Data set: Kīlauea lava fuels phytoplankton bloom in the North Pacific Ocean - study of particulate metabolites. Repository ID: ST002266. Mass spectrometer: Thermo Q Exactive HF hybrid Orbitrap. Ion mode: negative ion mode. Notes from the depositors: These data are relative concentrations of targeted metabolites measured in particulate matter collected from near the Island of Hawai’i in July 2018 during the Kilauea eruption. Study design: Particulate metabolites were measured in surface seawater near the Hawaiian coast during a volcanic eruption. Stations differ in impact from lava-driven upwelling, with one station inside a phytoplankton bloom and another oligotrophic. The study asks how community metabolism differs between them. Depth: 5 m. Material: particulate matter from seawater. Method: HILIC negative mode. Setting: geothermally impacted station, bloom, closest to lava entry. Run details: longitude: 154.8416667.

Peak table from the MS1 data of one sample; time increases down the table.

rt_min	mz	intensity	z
1.42	137.027	8.2e4	-
1.44	61.004	1.6e5	-
1.44	174.954	9.0e4	-
1.44	310.903	7.5e4	-
1.47	317.140	3.5e5	-
1.47	129.091	5.5e4	-
1.49	60.869	2.7e5	-
1.49	311.169	9.6e4	-
1.49	366.036	9.6e4	-
1.50	279.127	3.4e5	-
1.50	61.017	1.8e5	-
1.50	60.967	1.2e5	-
1.50	124.990	7.8e4	-
1.50	238.109	6.8e4	-
1.52	60.976	1.1e5	-
1.54	251.096	2.2e5	-
1.55	60.869	3.5e5	-
1.55	281.143	2.0e5	-
1.55	165.040	1.0e5	-
1.55	209.085	8.7e4	-
1.57	239.129	3.1e5	-
1.57	371.078	3.0e5	-
1.57	279.160	1.9e5	-
1.57	195.139	1.7e5	-
1.57	249.186	1.4e5	-
1.57	359.223	8.5e4	-
1.58	317.213	1.6e5	-
1.58	225.186	1.4e5	-
1.58	305.082	1.1e5	-
1.58	171.831	8.6e4	-
1.60	309.171	3.6e5	-
1.60	236.105	1.8e5	-
1.60	255.197	1.1e5	-
1.60	239.113	6.9e4	-
1.60	222.970	6.7e4	-
1.60	223.170	6.5e4	-
1.62	347.200	2.5e5	-
1.62	297.147	2.4e5	-
1.62	331.192	2.3e5	-
1.62	338.239	2.1e5	-
1.62	221.154	1.8e5	-
1.62	473.283	1.5e5	-
1.62	385.174	1.1e5	-
1.62	165.019	7.3e4	-
1.63	311.223	2.5e5	-
1.63	197.154	2.4e5	-
1.63	229.144	2.3e5	-
1.63	383.177	2.0e5	-
1.63	215.165	1.5e5	-
1.63	201.149	1.5e5	-
1.63	325.203	1.2e5	-
1.63	134.864	8.4e4	-
1.65	283.192	2.5e5	-
1.65	347.187	2.3e5	-
1.65	249.150	1.9e5	-
1.65	309.208	1.7e5	-
1.65	61.008	1.3e5	-
1.65	267.160	1.3e5	-
1.65	305.176	1.2e5	-
1.65	337.239	1.2e5	-
1.65	297.171	9.5e4	-
1.66	336.328	2.1e5	-
1.66	227.165	1.8e5	-
1.66	265.181	1.6e5	-
1.66	307.192	1.5e5	-
1.66	211.134	1.5e5	-
1.66	293.140	8.3e4	-
1.66	174.954	5.8e4	-
1.68	61.010	1.4e5	-
1.68	315.255	1.4e5	-
1.68	281.176	1.4e5	-
1.68	60.976	1.1e5	-
1.68	215.129	1.1e5	-
1.68	361.179	9.8e4	-
1.68	354.234	9.1e4	-
1.68	250.145	8.0e4	-
1.68	210.149	7.6e4	-
1.68	363.182	7.4e4	-
1.70	209.154	3.6e5	-
1.70	285.208	3.4e5	-
1.70	311.187	1.8e5	-
1.70	327.218	1.7e5	-
1.70	547.223	1.5e5	-
1.70	237.150	1.5e5	-
1.70	255.160	1.2e5	-
1.71	132.056	2.9e5	-
1.71	249.032	1.6e5	-
1.71	72.992	8.7e4	-
1.71	225.149	7.1e4	-
1.71	169.086	6.4e4	-
1.73	187.133	3.2e5	-
1.73	243.197	2.8e5	-
1.73	349.203	1.7e5	-
1.73	169.123	1.4e5	-
1.73	195.051	1.3e5	-
1.73	60.967	1.2e5	-
1.73	399.153	1.2e5	-
1.73	321.171	8.2e4	-
1.73	183.138	7.9e4	-
1.74	61.027	2.1e5	-
1.74	61.017	1.8e5	-
1.74	397.156	1.8e5	-
1.74	209.095	1.3e5	-
1.74	60.979	9.7e4	-
1.76	61.115	3.7e5	-
1.76	313.239	2.5e5	-
1.76	165.040	1.4e5	-
1.76	281.140	1.3e5	-
1.76	243.978	1.1e5	-
1.76	235.134	8.4e4	-
1.76	164.034	6.7e4	-
1.78	229.181	2.3e5	-
1.78	287.223	1.3e5	-
1.78	61.011	1.2e5	-
1.78	365.198	1.2e5	-
1.79	199.133	3.8e5	-
1.79	241.144	2.0e5	-
1.79	279.124	1.4e5	-
1.79	274.049	1.4e5	-
1.79	365.210	1.3e5	-
1.79	79.956	9.6e4	-
1.79	235.098	8.7e4	-
1.79	148.112	6.6e4	-
1.79	129.055	4.6e4	-
1.81	89.042	2.5e5	-
1.81	60.973	1.4e5	-
1.81	115.039	1.1e5	-
1.81	174.954	8.4e4	-
1.83	183.004	7.3e4	-
1.84	60.869	3.5e5	-
1.84	61.002	3.4e5	-
1.84	207.102	1.5e5	-
1.84	136.891	1.1e5	-
1.84	305.083	1.1e5	-
1.84	199.097	7.8e4	-
1.86	159.102	2.3e5	-
1.86	479.791	1.6e5	-
1.86	227.129	1.1e5	-
1.86	283.155	9.9e4	-
1.87	215.165	3.0e5	-
1.87	183.102	1.9e5	-
1.87	60.947	1.8e5	-
1.87	61.036	1.7e5	-
1.87	351.218	1.7e5	-
1.87	280.265	1.1e5	-
1.89	187.097	9.2e4	-
1.91	61.027	2.2e5	-
1.91	206.046	9.6e4	-
1.91	107.049	6.7e4	-
1.92	141.091	1.2e5	-
1.92	246.057	9.1e4	-
1.92	151.039	8.4e4	-
1.95	61.017	2.7e5	-
1.95	163.076	2.6e5	-
1.95	193.551	2.1e5	-
1.95	185.118	1.6e5	-
1.95	60.967	1.5e5	-
1.95	237.077	1.5e5	-
1.95	165.019	1.2e5	-
1.95	325.185	1.2e5	-
1.97	224.790	2.0e5	-
1.97	220.793	1.9e5	-
1.97	348.870	1.1e5	-
1.97	243.172	1.0e5	-
1.99	222.791	2.6e5	-
1.99	178.839	2.4e5	-
1.99	390.848	2.0e5	-
1.99	392.847	1.9e5	-
1.99	383.882	1.3e5	-
1.99	562.874	1.1e5	-
1.99	155.107	1.0e5	-
1.99	174.954	8.9e4	-
2.00	201.149	3.0e5	-
2.00	117.091	9.2e4	-
2.00	515.250	9.1e4	-
2.00	209.118	8.0e4	-
2.00	517.267	7.9e4	-
2.00	194.940	7.3e4	-
2.02	214.080	2.7e5	-
2.02	185.027	2.7e5	-
2.02	268.071	1.1e5	-
2.02	60.975	1.0e5	-
2.02	184.097	9.7e4	-
2.03	61.017	2.4e5	-
2.03	60.967	1.6e5	-
2.03	155.946	8.1e4	-
2.03	173.118	7.3e4	-
2.05	145.086	2.4e5	-
2.05	213.964	1.5e5	-
2.05	112.985	1.3e5	-
2.05	210.931	9.8e4	-
2.05	135.044	9.7e4	-
2.05	149.076	9.1e4	-
2.05	281.249	6.4e4	-
2.07	84.008	1.1e5	-
2.07	127.075	1.1e5	-
2.07	213.113	6.8e4	-
2.08	192.911	8.7e4	-
2.10	347.244	1.1e5	-
2.10	98.024	7.9e4	-
